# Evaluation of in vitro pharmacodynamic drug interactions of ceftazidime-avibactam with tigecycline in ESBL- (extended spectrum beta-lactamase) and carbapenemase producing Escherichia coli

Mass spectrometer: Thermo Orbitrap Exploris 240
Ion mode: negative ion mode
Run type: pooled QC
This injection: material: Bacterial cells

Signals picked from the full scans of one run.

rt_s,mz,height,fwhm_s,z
97,287.2229,1.7e5,4,-
97,758.5333,1.6e5,3,-
98,269.8895,1.8e6,3,-
98,247.8431,1.7e6,3,-
98,245.8450,1.7e6,3,-
98,405.6600,1.6e6,2,-
98,271.8877,1.6e6,3,-
98,399.6664,1.4e6,2,-
98,227.7937,9.0e5,3,-
98,180.9569,7.7e5,2,-
98,325.1196,7.2e5,2,-
98,249.8406,5.8e5,3,-
98,233.0932,5.2e5,2,-
98,241.0830,4.0e5,2,-
98,136.9670,3.6e5,2,-
98,156.9124,2.1e5,4,-
98,134.0474,2.1e5,6,-
98,61.0202,7.3e4,6,-
98,424.2475,5.3e5,4,1
98,230.7665,2.1e5,2,-
98,438.2632,9.3e4,3,-
99,412.3187,1.6e5,3,-
99,352.2975,7.1e4,3,-
99,141.0171,1.1e6,8,-
99,137.0245,1.9e5,4,-
99,129.0195,1.4e5,4,-
99,285.1125,1.4e5,3,-
99,319.1301,9.6e4,3,-
99,167.0601,9.4e4,3,-
99,163.9084,7.7e4,2,-
100,74.0329,4.7e5,5,1
100,186.1137,2.8e5,7,-
100,73.0302,2.4e5,3,-
100,196.0712,1.7e5,4,-
100,73.0210,9.9e4,5,-
100,235.1214,9.5e4,4,-
100,347.0347,9.0e4,3,-
100,389.2914,7.8e4,16,-
101,181.9919,5.0e5,7,-
101,171.8318,1.0e5,4,-
101,183.8982,8.5e4,16,-
102,91.0554,2.2e5,4,-
102,138.8603,9.9e4,24,-
103,163.0402,1.3e6,4,1
103,134.8651,1.1e6,36,-
103,136.8633,6.5e5,6,-
103,134.8662,6.2e5,23,-
103,245.0293,3.5e5,2,-
103,133.9918,3.4e5,4,-
103,112.0171,3.4e5,3,-
103,134.8948,2.9e5,39,-
103,261.0031,1.5e5,2,-
103,193.0232,1.4e5,4,-
103,269.0702,9.2e4,4,-
103,284.9691,7.6e4,3,-
103,199.9528,7.4e4,3,-
103,208.9185,2.8e5,4,-
103,210.9165,1.8e5,4,-
103,136.8918,9.9e4,83,-
103,153.0229,9.9e4,3,-
103,160.9357,8.0e4,26,-
104,167.8368,5.3e5,5,-
104,111.0044,1.3e5,3,-
105,171.0677,1.1e5,3,-
106,145.0871,2.4e5,9,1
106,65.0146,7.4e5,8,-
106,180.0338,6.8e5,4,1
106,285.1457,1.6e5,6,-
107,315.0948,9.3e4,4,-
107,163.0766,8.6e4,6,-
107,173.0205,8.3e4,4,-
108,61.0182,2.1e6,4,-
108,106.0412,7.3e5,4,1
108,167.8369,6.7e5,4,-
108,171.8320,2.1e5,7,-
108,155.8743,4.8e5,3,-
108,157.8725,1.5e5,3,-
108,181.0178,1.1e5,4,-
110,233.1045,2.6e5,4,1
111,166.0511,1.5e5,9,-
111,271.1664,1.7e5,6,1
112,255.9899,9.7e4,4,-
113,253.2175,1.1e6,281,-
113,267.0922,1.3e5,6,1
113,251.0594,8.7e4,63,-
113,263.0442,8.5e4,4,-
113,141.0171,1.4e6,11,-
113,214.1450,1.4e5,8,-
113,277.1558,8.2e4,5,-
114,203.0352,3.0e5,4,1
114,65.0146,5.4e5,32,-
114,100.9337,7.6e4,10,-
115,167.8369,7.4e5,11,-
115,254.2208,1.9e5,133,1
116,111.0201,6.0e5,16,-
116,171.8320,2.6e5,34,-
116,210.9318,8.2e4,26,-
118,141.0171,1.3e6,5,-
118,342.2402,7.7e5,7,1
118,378.2171,4.3e5,7,1
118,405.2361,3.5e5,8,1
119,136.8633,3.6e5,8,-
119,180.9237,2.6e5,51,-
119,182.9217,1.0e5,33,-
119,168.9996,8.2e4,4,-
119,286.9121,7.6e4,37,-
120,169.8338,7.3e5,27,-
120,690.5066,2.5e5,8,-
120,208.9347,1.8e5,25,-
120,147.0123,9.5e4,6,-
121,106.0412,4.7e5,5,-
121,329.1528,1.2e5,26,-
121,378.1621,7.5e4,16,-
123,203.9396,1.9e5,3,-
123,171.0677,1.1e5,3,-
123,173.8293,1.0e5,39,-
123,277.1558,8.4e4,6,-
124,320.0738,1.2e5,5,-
124,293.0548,1.0e5,5,-
124,338.1614,7.4e4,9,-
124,61.0182,2.1e6,4,-
124,376.1651,2.6e5,16,1
124,194.8558,7.4e4,41,-
125,124.9915,1.4e6,2,-
125,136.8633,3.3e5,3,-
126,61.0181,2.2e6,11,-
126,141.0171,1.3e6,5,-
126,73.0296,1.0e6,35,-
128,136.8633,3.3e5,5,-
128,143.0715,1.6e5,12,1
129,466.1868,3.1e5,6,1
129,480.2024,4.5e5,5,1
129,96.9602,2.0e5,5,-
129,272.9722,1.3e5,4,-
129,419.1751,7.3e4,6,1
130,61.9884,2.3e6,6,-
130,209.9691,4.2e5,6,-
130,690.5069,2.0e5,26,-
130,417.1997,1.8e5,11,-
130,354.2040,1.7e5,9,1
131,131.0715,3.6e5,15,-
131,390.1808,1.7e5,9,-
131,497.1676,1.2e5,14,1
132,132.8680,1.3e6,16,-
132,165.0228,1.2e5,7,-
133,61.0181,2.2e6,8,-
133,167.8369,6.9e5,10,-
133,304.1152,7.4e4,14,-
134,106.0412,4.5e5,4,1
134,248.0802,2.3e5,12,-
134,170.8334,8.1e4,36,-
134,126.9530,4.2e5,5,-
135,169.8338,5.9e5,16,-
136,115.0402,8.6e5,6,1
136,403.1840,2.5e5,16,-
138,134.0474,1.7e6,4,-
138,179.0383,1.1e5,34,-
138,232.9248,9.4e4,59,-
139,131.0715,5.8e5,16,-
139,231.9458,2.9e5,8,1
139,197.0431,2.6e5,8,-
139,134.0473,1.9e6,5,1
140,233.1046,8.6e4,9,-
140,170.0241,7.3e4,7,-
141,61.0181,2.2e6,9,-
143,82.9542,7.2e5,2,-
143,243.1715,3.7e5,10,1
143,136.8633,3.3e5,9,-
143,372.1604,8.6e4,9,1
144,106.0412,1.2e6,3,-
144,84.9512,1.1e6,3,-
144,109.0408,1.3e5,3,-
144,124.0517,7.4e4,3,-
144,107.0364,7.1e4,3,-
144,302.0663,1.4e6,9,1
144,329.0854,5.6e5,11,1
145,61.0182,2.0e6,3,-
146,326.1109,1.6e6,8,1
146,141.0171,1.4e6,23,-
146,266.0896,5.8e5,8,1
146,121.0296,2.1e5,16,-
146,309.1707,1.3e5,12,-
146,456.1218,9.9e4,5,1
146,117.9970,9.2e4,8,-
146,350.0514,3.2e5,6,1
146,424.1498,2.7e5,7,1
146,312.0952,1.8e5,8,-
146,190.8948,1.4e5,5,-
147,84.9512,1.5e6,4,-
147,188.8977,2.2e5,5,-
148,167.8368,3.2e5,4,-
148,61.0181,2.2e6,8,-
148,133.9919,7.7e5,3,-
148,167.9319,4.6e5,6,-
148,169.9290,1.4e5,6,-
149,136.8633,3.0e5,3,-
149,192.0529,7.2e4,8,-
151,179.0383,1.0e5,13,-
151,133.9919,1.7e6,3,1
152,136.8633,2.6e5,2,-
152,374.1728,1.1e5,8,-
152,80.9652,1.0e5,7,-
152,218.9695,7.7e4,6,-
153,61.0182,2.1e6,2,-
154,136.8633,2.5e5,3,-
155,170.8334,8.9e4,13,-
156,106.0412,9.2e5,3,1
156,146.9661,7.4e5,12,-
156,167.8369,5.4e5,7,-
156,264.0297,1.9e5,6,1
157,135.0314,7.0e5,12,-
158,156.9910,3.3e5,27,-
159,94.9951,1.7e5,8,-
159,690.5060,9.2e4,4,-
159,202.1086,9.4e4,10,-
160,156.9910,3.3e5,6,-
161,141.0170,1.4e6,5,-
161,121.0296,6.1e5,4,-
161,132.8680,1.0e6,6,-
161,136.8633,2.8e5,8,-
161,224.8036,1.0e5,6,-
163,378.1621,1.5e5,11,1
163,690.5053,1.1e5,7,-
163,179.0382,1.0e5,2,-
164,106.0412,4.1e5,2,-
164,109.0409,8.9e4,4,-
164,340.1882,1.1e6,11,1
164,376.1651,4.4e5,12,1
165,403.1840,6.9e5,12,1
165,217.0345,1.5e5,12,-
166,121.0296,1.3e6,10,1
166,73.0296,9.5e5,8,-
166,379.1015,2.8e5,7,1
166,234.9277,7.6e4,9,-
168,115.0038,3.0e5,7,-
168,192.9900,1.3e5,11,-
168,179.0383,1.0e5,29,-
168,690.5071,9.9e4,38,-
168,106.0412,7.3e5,2,-
168,293.0519,5.6e5,9,1
168,220.0090,3.4e5,12,-
168,309.0259,2.8e5,9,1
168,136.0284,1.2e5,9,-
168,235.9830,8.8e4,10,-
168,234.9566,7.2e4,9,-
169,314.2088,2.5e5,8,1
169,141.0171,1.2e6,6,-
169,136.8633,2.7e5,7,-
170,132.8680,1.0e6,14,-
170,171.0081,1.4e5,11,-
170,232.9298,1.2e5,10,-
170,377.2049,1.0e5,9,1
171,115.0038,3.4e5,9,-
171,106.0412,3.1e5,3,-
171,129.0195,1.9e5,20,1
171,71.0139,1.5e5,21,-
171,136.9915,8.5e4,9,-
172,110.9759,2.9e5,4,-
173,101.0245,1.5e5,12,-
174,73.0296,9.3e5,9,-
175,167.8369,2.8e5,4,-
175,60.0193,1.1e5,6,-
176,190.0373,1.4e5,15,1
176,141.0171,1.3e6,9,-
177,146.9661,9.4e5,20,-
177,136.8633,2.0e5,6,-
178,167.8369,3.3e5,3,-
178,168.8365,7.5e4,11,-
178,149.0280,1.5e5,18,1
179,172.0981,1.6e5,9,-
179,60.0181,9.9e4,4,-
179,61.9893,7.6e4,12,-
180,61.0182,2.0e6,3,-
180,229.1559,7.4e5,16,1
180,156.9910,3.4e5,19,-
180,194.9060,1.6e5,16,-
180,141.0171,1.3e6,3,-
181,61.0181,2.1e6,3,-
181,106.0412,7.4e5,4,-
181,167.8369,4.0e5,4,-
181,169.8339,3.4e5,11,-
181,171.8320,1.5e5,10,-
181,170.8334,1.2e5,11,-
181,180.9237,1.7e5,43,1
183,65.0146,5.6e5,44,-
183,109.0409,3.1e5,3,-
183,91.0303,2.4e5,3,-
183,107.0365,1.9e5,3,-
183,145.0522,1.9e5,4,-
183,132.0569,1.9e5,3,-
183,124.0518,1.5e5,3,-
183,107.0445,1.5e5,3,-
183,120.0569,1.3e5,3,-
183,130.0412,1.2e5,3,-
183,92.0255,1.1e5,3,-
183,171.0679,1.1e5,3,-
183,118.0412,1.1e5,3,-
183,186.0787,9.8e4,6,-
183,157.0524,9.7e4,5,-
183,148.0518,8.7e4,3,-
183,163.0628,8.5e4,4,-
183,105.0460,8.2e4,4,-
183,133.0522,8.0e4,3,-
183,131.0365,7.8e4,5,-
183,123.0566,7.8e4,3,-
183,82.0299,7.4e4,3,-
184,182.9216,7.9e4,12,-
185,136.8634,2.0e5,11,-
186,194.8558,1.6e5,12,-
186,217.8784,1.6e5,12,-
186,195.8554,8.1e4,12,-
188,159.8870,1.0e5,11,-
188,231.9436,9.9e4,8,-
188,197.8524,8.2e4,13,-
189,243.8994,9.2e5,9,-
189,245.8949,3.4e5,9,-
189,161.9138,2.6e5,9,-
189,198.9045,2.3e5,8,-
189,223.8726,2.1e5,9,-
189,304.1152,1.9e5,14,1
189,518.8243,7.4e4,8,-
190,61.0181,2.1e6,12,-
190,244.8973,1.8e6,8,1
190,106.0412,4.1e5,3,-
190,221.8748,3.7e5,9,-
190,248.8937,1.5e5,6,-
190,433.8471,9.9e4,9,-
190,225.9267,9.0e4,9,-
191,162.9401,1.5e5,9,-
191,417.8732,9.9e4,8,-
191,132.8680,6.8e5,3,-
192,106.0412,1.0e6,3,1
193,356.1720,3.9e5,49,1
193,196.8531,1.1e5,14,-
194,136.8634,1.8e5,7,-
195,99.0088,7.7e5,11,-
195,153.0195,2.1e5,21,-
195,190.8595,7.5e4,5,-
195,340.2246,7.1e4,12,1
195,167.8369,2.8e5,4,-
195,179.0383,9.4e4,2,1
196,60.0186,8.1e4,3,-
196,61.0181,2.0e6,6,-
197,141.0171,1.3e6,9,-
198,73.0296,8.9e5,5,-
198,129.0559,4.0e5,14,-
198,170.8334,9.1e4,22,-
199,167.8369,3.8e5,5,-
199,169.8338,3.4e5,24,-
199,182.9217,7.9e4,29,-
200,99.0088,1.2e6,8,-
201,132.8680,6.7e5,8,-
201,136.8633,1.8e5,4,-
201,61.0181,2.1e6,4,-
202,109.0408,2.4e5,3,-
202,91.0302,1.8e5,3,-
202,132.0568,1.4e5,3,-
202,145.0521,1.2e5,3,-
202,107.0445,1.2e5,8,-
202,107.0364,1.2e5,6,-
202,213.0382,1.2e5,12,-
202,124.0517,1.1e5,3,-
202,130.0412,1.0e5,3,-
202,120.0568,8.5e4,3,-
202,157.0522,8.0e4,3,-
202,163.0627,7.4e4,3,-
202,118.0412,7.4e4,4,-
203,99.0088,1.2e6,6,1
203,131.0351,5.7e5,6,1
203,73.0295,9.8e5,6,-
203,171.8320,1.3e5,24,-
203,61.9890,8.9e4,4,-
204,134.8948,1.9e5,43,-
204,162.0423,1.3e5,12,1
204,179.0383,1.2e5,65,-
204,208.9348,1.1e5,22,-
206,61.0181,2.1e6,2,-
206,275.1039,1.4e5,11,1
206,330.2038,9.7e4,29,1
206,171.0679,8.8e4,5,-
208,61.0182,2.0e6,2,-
208,190.0545,8.8e4,11,1
211,167.8368,3.6e5,3,-
211,141.0171,1.3e6,10,-
212,232.9248,8.9e4,25,-
213,73.0295,1.0e6,7,-
213,132.8680,6.6e5,10,-
213,172.9581,1.3e5,27,-
213,116.9287,1.7e5,64,-
213,136.8634,1.6e5,12,-
213,325.1659,7.8e4,15,-
214,167.8369,3.1e5,9,-
215,61.0206,7.4e4,10,-
216,65.0146,3.2e5,14,-
216,106.0412,7.7e5,4,1
216,156.9910,3.3e5,11,-
217,61.0182,2.0e6,3,-
218,141.0171,1.3e6,6,-
218,73.0296,1.1e6,10,-
218,132.8680,6.5e5,5,-
